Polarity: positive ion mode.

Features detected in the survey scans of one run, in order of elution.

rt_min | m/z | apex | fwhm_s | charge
1.53 | 675.127 | 1.4e1 | 3 | -
1.54 | 673.131 | 5.9e1 | 3 | -
1.55 | 229.149 | 7.3e1 | 4 | 1
1.56 | 256.124 | 2.9e1 | 3 | -
1.56 | 113.968 | 2.7e1 | 11 | -
1.59 | 141.963 | 5.4e1 | 19 | -
1.59 | 128.958 | 2.0e1 | 7 | -
1.60 | 166.067 | 2.9e1 | 4 | -
1.62 | 130.970 | 2.7e1 | 3 | -
1.62 | 256.122 | 4.9e1 | 6 | -
1.62 | 158.962 | 3.3e1 | 7 | -
1.64 | 229.152 | 2.1e1 | 3 | -
1.66 | 127.043 | 2.2e1 | 8 | -
1.66 | 104.113 | 2.1e1 | 11 | -
1.66 | 129.014 | 1.4e1 | 4 | -
1.67 | 130.972 | 3.1e1 | 11 | -
1.67 | 127.041 | 1.7e1 | 3 | -
1.69 | 182.081 | 2.7e1 | 5 | -
1.73 | 524.158 | 1.8e1 | 7 | -
1.74 | 128.954 | 2.7e1 | 6 | -
1.77 | 348.052 | 4.3e1 | 3 | -
1.78 | 128.952 | 2.2e1 | 9 | -
1.78 | 124.053 | 3.6e1 | 8 | -
1.79 | 121.069 | 2.8e1 | 9 | -
1.80 | 172.063 | 2.0e1 | 3 | -
1.81 | 313.561 | 2.9e1 | 4 | -
1.81 | 190.074 | 1.9e1 | 4 | -
1.82 | 385.069 | 3.3e1 | 4 | -
1.83 | 696.019 | 3.3e1 | 5 | -
1.85 | 104.112 | 1.4e1 | 5 | -
1.86 | 166.061 | 6.2e1 | 11 | -
1.86 | 205.031 | 5.3e1 | 8 | -
1.86 | 524.168 | 2.7e1 | 6 | -
1.86 | 415.993 | 2.1e1 | 4 | -
1.86 | 159.032 | 1.9e1 | 3 | -
1.88 | 241.150 | 7.5e1 | 7 | -
1.88 | 289.965 | 7.3e1 | 3 | -
1.88 | 205.035 | 5.1e1 | 6 | -
1.88 | 119.053 | 5.0e1 | 4 | -
1.88 | 217.949 | 2.4e1 | 5 | -
1.89 | 152.058 | 6.2e1 | 5 | -
1.89 | 290.967 | 3.8e1 | 3 | -
1.89 | 275.554 | 2.9e1 | 2 | -
1.89 | 213.976 | 2.6e1 | 4 | -
1.89 | 145.019 | 2.1e1 | 3 | -
1.89 | 219.130 | 4.5e1 | 4 | -
1.89 | 261.013 | 4.4e1 | 3 | -
1.89 | 189.953 | 4.1e1 | 4 | -
1.89 | 275.001 | 3.6e1 | 3 | -
1.89 | 259.031 | 2.4e1 | 4 | -
1.89 | 148.058 | 2.0e1 | 8 | -
1.90 | 269.154 | 6.0e1 | 5 | -
1.90 | 152.055 | 3.8e1 | 5 | -
1.91 | 142.054 | 2.9e1 | 4 | -
1.91 | 159.027 | 2.9e1 | 5 | -
1.93 | 169.012 | 5.0e1 | 4 | -
1.94 | 158.960 | 3.3e1 | 5 | -
1.99 | 141.959 | 4.4e1 | 7 | -
1.99 | 219.132 | 3.7e1 | 4 | -
1.99 | 128.957 | 3.6e1 | 8 | -
2.00 | 158.964 | 3.8e1 | 7 | -
2.00 | 130.972 | 3.3e1 | 9 | -
2.05 | 116.076 | 3.1e1 | 7 | -
2.08 | 136.072 | 1.6e1 | 5 | -
2.09 | 239.099 | 3.3e1 | 3 | -
2.10 | 201.121 | 1.5e1 | 5 | -
2.11 | 158.003 | 2.6e1 | 11 | -
2.12 | 171.028 | 5.2e1 | 3 | -
2.14 | 156.029 | 1.6e1 | 5 | -
2.16 | 268.095 | 3.6e1 | 3 | -
2.16 | 123.046 | 1.9e1 | 5 | -
2.17 | 478.079 | 4.8e1 | 5 | -
2.18 | 481.072 | 4.3e1 | 5 | -
2.18 | 186.957 | 1.9e1 | 5 | -
2.19 | 141.962 | 5.5e1 | 26 | -
2.19 | 128.955 | 4.4e1 | 5 | -
2.20 | 158.962 | 6.6e1 | 10 | -
2.20 | 568.103 | 6.1e1 | 3 | -
2.20 | 203.077 | 2.6e1 | 3 | -
2.20 | 420.077 | 2.1e1 | 3 | -
2.22 | 111.024 | 1.8e1 | 4 | -
2.22 | 304.149 | 1.6e1 | 4 | -
2.22 | 113.968 | 4.8e1 | 19 | -
2.23 | 150.056 | 7.0e1 | 3 | -
2.23 | 143.040 | 1.5e1 | 2 | -
2.25 | 275.100 | 2.3e1 | 2 | -
2.25 | 574.087 | 1.4e1 | 5 | -
2.26 | 128.951 | 2.8e1 | 4 | -
2.27 | 160.076 | 2.5e1 | 4 | -
2.30 | 538.095 | 7.2e1 | 3 | -
2.30 | 111.023 | 1.6e1 | 3 | -
2.31 | 140.050 | 2.2e1 | 4 | -
2.31 | 109.034 | 1.6e1 | 4 | -
2.32 | 189.123 | 6.0e1 | 2 | -
2.32 | 388.207 | 3.3e1 | 3 | -
2.32 | 356.005 | 1.7e1 | 6 | -
2.32 | 120.086 | 1.4e1 | 6 | -
2.34 | 283.117 | 6.3e1 | 4 | -
2.36 | 179.048 | 3.9e1 | 2 | -
2.36 | 203.051 | 2.4e1 | 4 | -
2.37 | 297.099 | 2.5e1 | 3 | -
2.38 | 130.970 | 4.6e1 | 39 | -
2.38 | 215.133 | 3.5e1 | 6 | -
2.38 | 143.036 | 1.6e1 | 5 | -
2.39 | 217.150 | 7.7e1 | 3 | -
2.40 | 179.045 | 3.2e1 | 3 | -
2.41 | 158.004 | 3.1e1 | 15 | -
2.42 | 121.087 | 2.2e1 | 3 | -
2.42 | 111.029 | 1.5e1 | 10 | -
2.44 | 186.952 | 2.0e1 | 7 | -
2.46 | 179.054 | 3.0e1 | 3 | -
2.51 | 350.986 | 7.3e1 | 2 | -
2.51 | 219.963 | 5.9e1 | 3 | -
2.52 | 189.957 | 3.9e1 | 3 | -
2.55 | 103.061 | 4.9e1 | 3 | -
2.56 | 188.031 | 2.4e1 | 4 | -
2.58 | 745.305 | 3.9e1 | 4 | -
2.59 | 137.061 | 7.2e1 | 3 | 1
2.59 | 338.084 | 3.1e1 | 5 | -
2.60 | 186.956 | 2.5e1 | 8 | -
2.61 | 206.043 | 2.2e1 | 3 | -
2.62 | 158.003 | 3.1e1 | 6 | -
2.62 | 452.138 | 1.8e1 | 4 | -
2.63 | 222.075 | 1.4e1 | 2 | -
2.64 | 369.980 | 5.5e1 | 3 | -
2.65 | 155.033 | 3.4e1 | 4 | -
2.65 | 137.025 | 2.2e1 | 3 | -
2.66 | 382.148 | 4.7e1 | 2 | -
2.66 | 422.133 | 2.3e1 | 4 | -
2.67 | 171.062 | 3.9e1 | 3 | -
2.68 | 449.192 | 1.6e1 | 3 | -
2.71 | 308.079 | 7.8e1 | 4 | -
2.71 | 422.138 | 5.4e1 | 5 | -
2.71 | 184.094 | 3.4e1 | 3 | -
2.72 | 141.962 | 4.4e1 | 30 | -
2.73 | 290.160 | 2.7e1 | 4 | -
2.73 | 382.158 | 1.8e1 | 5 | -
2.74 | 279.128 | 5.7e1 | 4 | -
2.74 | 173.124 | 4.1e1 | 3 | -
2.74 | 111.022 | 1.6e1 | 6 | -
2.75 | 171.028 | 2.6e1 | 5 | -
2.77 | 516.191 | 2.7e1 | 5 | -
2.78 | 219.044 | 7.6e1 | 3 | -
2.82 | 158.005 | 3.1e1 | 18 | -
2.82 | 102.018 | 1.5e1 | 10 | -
2.85 | 132.107 | 2.9e1 | 3 | -
2.86 | 111.022 | 1.8e1 | 5 | -
2.87 | 816.344 | 2.0e1 | 3 | -
2.88 | 113.968 | 5.7e1 | 47 | -
2.88 | 128.953 | 3.3e1 | 7 | -
2.91 | 231.161 | 6.0e1 | 4 | -
2.93 | 335.096 | 5.5e1 | 4 | -
2.93 | 135.105 | 4.7e1 | 3 | -
2.93 | 342.198 | 4.5e1 | 4 | -
2.97 | 359.207 | 1.6e1 | 4 | -
2.98 | 130.012 | 1.6e1 | 4 | -
3.03 | 299.093 | 4.9e1 | 2 | -
3.03 | 757.115 | 1.6e1 | 3 | -
3.04 | 450.128 | 2.5e1 | 3 | -
3.04 | 131.072 | 1.9e1 | 2 | -
3.06 | 206.041 | 3.0e1 | 3 | -
3.08 | 450.133 | 3.0e1 | 4 | -
3.09 | 158.005 | 2.9e1 | 6 | -
3.10 | 130.012 | 1.7e1 | 5 | -
3.11 | 230.157 | 1.5e1 | 5 | -
3.15 | 145.931 | 1.4e1 | 5 | -
3.15 | 158.961 | 7.9e1 | 4 | -
3.16 | 130.971 | 5.0e1 | 23 | -
3.16 | 700.101 | 2.3e1 | 6 | -
3.17 | 186.957 | 2.8e1 | 16 | -
3.20 | 303.134 | 5.7e1 | 3 | -
3.20 | 146.061 | 5.3e1 | 2 | -
3.20 | 192.062 | 2.8e1 | 3 | -
3.20 | 209.085 | 1.9e1 | 4 | -
3.22 | 406.114 | 7.6e1 | 3 | -
3.22 | 483.022 | 6.9e1 | 3 | -
3.22 | 353.073 | 6.2e1 | 4 | -
3.22 | 207.065 | 4.2e1 | 3 | -
3.23 | 249.070 | 5.5e1 | 3 | -
3.23 | 411.066 | 4.3e1 | 3 | -
3.25 | 599.127 | 4.6e1 | 3 | -
3.26 | 115.081 | 3.8e1 | 4 | -
3.26 | 111.023 | 2.4e1 | 18 | -
3.27 | 167.073 | 1.7e1 | 4 | -
3.29 | 727.146 | 3.4e1 | 9 | -
3.31 | 141.963 | 3.5e1 | 9 | -
3.34 | 283.163 | 4.4e1 | 2 | -
3.35 | 261.133 | 5.1e1 | 3 | -
3.35 | 232.167 | 3.9e1 | 3 | -
3.37 | 145.090 | 3.2e1 | 4 | -
3.38 | 581.121 | 3.7e1 | 5 | -
3.38 | 743.149 | 2.9e1 | 5 | -
3.38 | 114.095 | 1.5e1 | 3 | -
3.39 | 158.004 | 3.6e1 | 26 | -
3.40 | 599.114 | 6.7e1 | 4 | 1
3.40 | 130.011 | 1.4e1 | 7 | -
3.43 | 113.969 | 5.1e1 | 28 | -
3.44 | 128.955 | 4.8e1 | 64 | -
3.45 | 130.969 | 5.4e1 | 16 | -
3.45 | 111.025 | 2.1e1 | 14 | -
3.47 | 102.019 | 1.8e1 | 5 | -
3.47 | 265.148 | 1.6e1 | 3 | -
3.48 | 111.021 | 2.0e1 | 4 | -
3.48 | 694.030 | 1.7e1 | 2 | -
3.49 | 583.125 | 4.6e1 | 4 | -
3.50 | 374.208 | 4.1e1 | 4 | -
3.50 | 344.161 | 2.3e1 | 4 | -
3.52 | 158.963 | 8.1e1 | 36 | -
3.53 | 130.010 | 1.7e1 | 3 | -
3.55 | 594.759 | 6.8e1 | 3 | -
3.55 | 334.024 | 5.3e1 | 2 | -
3.55 | 457.086 | 4.4e1 | 6 | -
3.55 | 163.096 | 3.4e1 | 3 | -
3.56 | 262.107 | 5.1e1 | 2 | -
3.56 | 117.096 | 4.6e1 | 2 | -
3.56 | 141.966 | 2.9e1 | 8 | -
3.60 | 603.090 | 6.9e1 | 3 | -
3.60 | 597.112 | 4.7e1 | 3 | -
3.61 | 681.027 | 5.1e1 | 2 | -
3.61 | 635.035 | 3.9e1 | 3 | -
3.61 | 1185.162 | 3.2e1 | 2 | -
3.61 | 1183.160 | 2.7e1 | 4 | -
3.61 | 1193.171 | 2.1e1 | 2 | -
3.62 | 427.135 | 6.3e1 | 3 | -
3.62 | 680.024 | 3.1e1 | 3 | -
3.64 | 130.163 | 2.5e1 | 4 | -
3.65 | 757.132 | 3.0e1 | 4 | -
3.66 | 391.081 | 1.8e1 | 2 | -
3.67 | 444.186 | 3.9e1 | 3 | -
3.68 | 757.140 | 2.3e1 | 6 | -
3.70 | 147.045 | 5.3e1 | 2 | -
3.70 | 263.130 | 2.7e1 | 5 | -
3.71 | 655.128 | 4.8e1 | 3 | -
3.72 | 401.134 | 7.8e1 | 5 | 1
3.73 | 111.023 | 2.9e1 | 12 | -
3.75 | 141.963 | 3.6e1 | 14 | -
3.75 | 186.956 | 2.2e1 | 5 | -
3.75 | 102.019 | 1.5e1 | 9 | -
3.76 | 409.159 | 7.1e1 | 3 | -
3.78 | 743.141 | 8.0e1 | 4 | -
3.80 | 332.199 | 1.7e1 | 6 | -
3.81 | 757.144 | 2.7e1 | 4 | -
3.81 | 581.676 | 2.5e1 | 5 | -
3.81 | 924.562 | 2.0e1 | 2 | -
3.81 | 1200.158 | 1.6e1 | 2 | -
3.81 | 293.108 | 1.6e1 | 2 | -
3.81 | 680.025 | 6.3e1 | 4 | -
3.81 | 614.098 | 5.0e1 | 4 | -
3.81 | 1185.154 | 3.4e1 | 3 | -
3.81 | 1217.120 | 2.9e1 | 6 | -
3.81 | 724.010 | 2.7e1 | 3 | -
3.81 | 675.038 | 2.4e1 | 6 | -
3.82 | 318.190 | 2.4e1 | 4 | -
3.85 | 186.958 | 1.7e1 | 4 | -
3.86 | 603.080 | 7.9e1 | 4 | -
3.86 | 635.025 | 6.5e1 | 6 | -
3.86 | 607.559 | 5.8e1 | 5 | -
3.86 | 461.076 | 3.4e1 | 5 | -
3.86 | 1796.159 | 2.7e1 | 3 | -
3.86 | 609.569 | 2.1e1 | 6 | -
3.86 | 1744.279 | 2.7e1 | 5 | -
3.86 | 585.954 | 2.5e1 | 2 | -
3.86 | 302.200 | 2.1e1 | 3 | -
3.87 | 1727.278 | 4.4e1 | 3 | -
3.87 | 600.064 | 4.3e1 | 3 | -
3.87 | 1185.127 | 2.7e1 | 4 | -
3.88 | 1199.112 | 6.2e1 | 2 | -
3.88 | 1167.193 | 2.6e1 | 3 | -
3.89 | 587.086 | 7.0e1 | 5 | -
3.89 | 445.090 | 2.0e1 | 5 | -
3.92 | 227.159 | 1.9e1 | 2 | -
3.92 | 385.111 | 5.9e1 | 3 | -
3.93 | 649.062 | 3.1e1 | 5 | -
3.93 | 663.036 | 2.0e1 | 4 | -
3.94 | 627.116 | 5.8e1 | 3 | 1
3.94 | 545.005 | 3.2e1 | 3 | -
3.94 | 754.006 | 2.7e1 | 3 | -
3.94 | 616.940 | 2.5e1 | 4 | -
3.94 | 669.030 | 1.8e1 | 3 | -
3.94 | 710.041 | 1.4e1 | 4 | -
3.97 | 461.222 | 3.2e1 | 4 | -
3.97 | 640.228 | 5.1e1 | 4 | -
3.97 | 641.243 | 1.9e1 | 4 | -
3.98 | 291.167 | 7.6e1 | 3 | -
3.98 | 128.955 | 5.1e1 | 13 | -
3.98 | 102.019 | 1.6e1 | 18 | -
3.99 | 130.971 | 4.5e1 | 11 | -
3.99 | 341.119 | 2.0e1 | 4 | -
4.00 | 635.243 | 2.1e1 | 4 | -
4.03 | 209.150 | 8.0e1 | 3 | -
4.03 | 191.139 | 4.0e1 | 3 | -
4.03 | 610.226 | 3.8e1 | 4 | -
4.03 | 130.009 | 1.7e1 | 4 | -
4.03 | 272.103 | 7.0e1 | 2 | -
4.03 | 186.958 | 2.8e1 | 12 | -
4.04 | 437.175 | 1.9e1 | 3 | -
4.05 | 158.000 | 2.0e1 | 3 | -
4.06 | 452.204 | 6.9e1 | 3 | -
4.06 | 1129.211 | 6.5e1 | 2 | -
4.06 | 619.018 | 4.5e1 | 4 | -
4.06 | 588.099 | 2.5e1 | 4 | -
4.06 | 591.567 | 2.4e1 | 2 | -
4.06 | 463.194 | 1.5e1 | 5 | -
4.07 | 603.062 | 3.4e1 | 4 | -
4.10 | 141.962 | 2.8e1 | 10 | -
4.11 | 401.136 | 3.9e1 | 3 | -
4.11 | 130.009 | 1.5e1 | 4 | -
4.12 | 447.069 | 4.3e1 | 2 | -
4.12 | 252.001 | 1.8e1 | 2 | -
4.13 | 151.038 | 6.7e1 | 3 | -
4.14 | 589.238 | 1.9e1 | 4 | -
4.15 | 592.580 | 4.1e1 | 4 | -
4.15 | 665.033 | 3.7e1 | 5 | -
4.15 | 776.058 | 2.0e1 | 4 | -
4.15 | 660.037 | 1.6e1 | 4 | -
4.16 | 1695.296 | 7.2e1 | 2 | 1
4.16 | 1151.189 | 6.9e1 | 4 | 1
4.16 | 1153.159 | 5.3e1 | 2 | -
4.16 | 664.029 | 4.9e1 | 4 | -
4.16 | 591.567 | 4.5e1 | 2 | -
4.16 | 529.088 | 3.5e1 | 3 | -
4.17 | 619.031 | 5.9e1 | 5 | -
4.17 | 603.065 | 4.9e1 | 3 | -
4.17 | 1747.203 | 4.9e1 | 3 | -
4.17 | 330.536 | 4.1e1 | 4 | -
4.17 | 1748.183 | 4.1e1 | 3 | -
4.17 | 620.045 | 2.0e1 | 4 | -
4.18 | 567.323 | 7.0e1 | 3 | -
4.18 | 303.128 | 2.8e1 | 4 | -
4.19 | 181.047 | 6.6e1 | 3 | -
4.22 | 177.052 | 3.6e1 | 4 | -
4.22 | 598.138 | 3.2e1 | 3 | -
4.23 | 158.004 | 3.2e1 | 23 | -
4.23 | 111.023 | 2.6e1 | 6 | -
4.24 | 129.132 | 2.9e1 | 5 | -
4.25 | 362.087 | 4.4e1 | 5 | -
4.25 | 332.094 | 3.1e1 | 3 | -
4.25 | 168.063 | 2.0e1 | 3 | -
4.26 | 236.578 | 1.7e1 | 3 | -
4.28 | 449.088 | 5.7e1 | 5 | -
4.28 | 529.002 | 4.6e1 | 2 | -
4.28 | 341.124 | 2.3e1 | 3 | -
4.28 | 758.171 | 1.5e1 | 2 | -
4.29 | 599.353 | 6.2e1 | 3 | -
4.29 | 1189.211 | 4.7e1 | 2 | -
4.29 | 738.013 | 2.1e1 | 3 | -
4.29 | 648.524 | 1.5e1 | 4 | -
4.30 | 1213.189 | 5.9e1 | 4 | -
4.30 | 1837.226 | 5.4e1 | 2 | 1
4.30 | 633.078 | 5.3e1 | 3 | -
4.30 | 536.187 | 6.9e1 | 3 | -
4.31 | 694.032 | 2.0e1 | 4 | -
4.31 | 627.114 | 1.4e1 | 4 | -
4.33 | 666.158 | 3.9e1 | 5 | -
4.34 | 611.114 | 7.3e1 | 12 | -
4.34 | 817.154 | 3.4e1 | 3 | -
4.34 | 111.025 | 2.8e1 | 8 | -
4.35 | 815.160 | 4.8e1 | 3 | -
4.36 | 130.969 | 4.3e1 | 32 | -
4.36 | 579.136 | 3.7e1 | 3 | -
4.36 | 157.999 | 3.2e1 | 4 | -
4.36 | 186.956 | 2.6e1 | 6 | -
4.36 | 141.962 | 3.7e1 | 11 | -
4.37 | 741.144 | 5.1e1 | 3 | -
4.38 | 197.074 | 6.9e1 | 3 | -
4.38 | 536.195 | 5.8e1 | 6 | -
4.38 | 105.038 | 5.2e1 | 3 | -
4.38 | 426.002 | 2.8e1 | 2 | -
4.39 | 518.182 | 8.0e1 | 3 | -
4.39 | 779.116 | 7.6e1 | 2 | -
4.39 | 810.041 | 7.1e1 | 3 | -
4.39 | 147.047 | 3.4e1 | 2 | -
4.39 | 449.081 | 2.0e1 | 3 | -
4.40 | 771.146 | 5.7e1 | 3 | -
4.40 | 567.113 | 2.9e1 | 4 | -
4.41 | 791.140 | 7.7e1 | 5 | -
4.41 | 840.060 | 3.4e1 | 6 | -
4.41 | 373.224 | 2.6e1 | 3 | -
4.42 | 841.064 | 5.6e1 | 3 | -
4.42 | 1273.183 | 3.6e1 | 4 | -
4.42 | 836.120 | 1.9e1 | 3 | -
4.42 | 1414.203 | 1.4e1 | 3 | -
4.43 | 681.082 | 7.1e1 | 4 | -
4.43 | 649.094 | 4.4e1 | 4 | -
4.43 | 623.076 | 2.9e1 | 3 | -
4.45 | 663.092 | 3.3e1 | 5 | -
4.45 | 566.122 | 2.1e1 | 3 | -
4.47 | 612.126 | 3.8e1 | 3 | -
4.48 | 130.972 | 5.1e1 | 10 | -
4.48 | 736.692 | 5.1e1 | 4 | 3
4.48 | 536.189 | 3.8e1 | 3 | -
4.48 | 209.080 | 2.0e1 | 5 | -
4.51 | 593.114 | 5.6e1 | 6 | -
4.51 | 158.005 | 3.5e1 | 7 | -
4.52 | 514.880 | 2.6e1 | 3 | -
4.53 | 778.033 | 2.5e1 | 2 | -
4.55 | 141.959 | 3.8e1 | 7 | -
4.55 | 637.139 | 3.2e1 | 3 | -
4.55 | 564.322 | 2.2e1 | 3 | -
4.55 | 177.047 | 1.5e1 | 4 | -
